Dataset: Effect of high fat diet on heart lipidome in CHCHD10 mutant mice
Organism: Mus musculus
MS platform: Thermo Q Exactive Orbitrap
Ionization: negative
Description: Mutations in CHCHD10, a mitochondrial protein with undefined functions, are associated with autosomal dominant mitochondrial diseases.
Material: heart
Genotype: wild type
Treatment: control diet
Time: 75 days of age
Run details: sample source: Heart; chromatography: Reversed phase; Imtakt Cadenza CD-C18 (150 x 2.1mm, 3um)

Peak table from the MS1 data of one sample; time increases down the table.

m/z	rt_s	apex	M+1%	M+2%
1065.9951	876	4.9e4	-	-
982.4514	877	5.6e4	-	-
1025.4630	877	5.1e4	-	-
880.4509	877	4.5e4	-	-
924.5765	879	4.0e5	55	23
845.4702	879	2.9e5	-	-
842.5141	879	2.2e5	53	-
896.4666	879	2.2e5	62	18
844.4544	879	7.6e4	-	-
764.4998	879	7.0e4	-	-
1103.4696	879	5.0e4	-	-
669.4500	879	4.4e4	-	-
951.5990	879	4.3e4	-	-
909.5518	880	4.6e5	60	20
797.5347	880	2.4e5	-	-
964.4554	880	6.3e4	63	-
977.5392	880	5.0e4	-	-
446.3766	881	9.5e4	36	-
992.5637	881	5.7e4	-	-
853.5336	884	7.8e4	64	-
782.4983	886	4.4e5	47	13
904.5341	886	1.3e5	59	17
986.4812	886	6.4e4	62	37
985.4690	886	5.1e4	-	-
1004.1874	886	5.0e4	71	-
972.5213	886	4.5e4	71	-
918.4966	887	2.1e5	53	30
1037.4872	887	7.7e4	-	-
804.4806	887	7.3e4	48	-
907.5355	887	6.0e4	-	-
693.4714	888	2.0e5	28	-
969.4923	888	1.7e5	54	-
963.4767	888	7.6e4	49	-
891.4796	888	6.9e4	51	-
1071.5096	888	6.5e4	-	-
1031.4630	888	6.3e4	67	-
917.4844	888	6.2e4	-	-
890.5487	888	4.7e4	-	-
1054.4662	888	4.5e4	-	-
868.5315	889	2.5e5	59	26
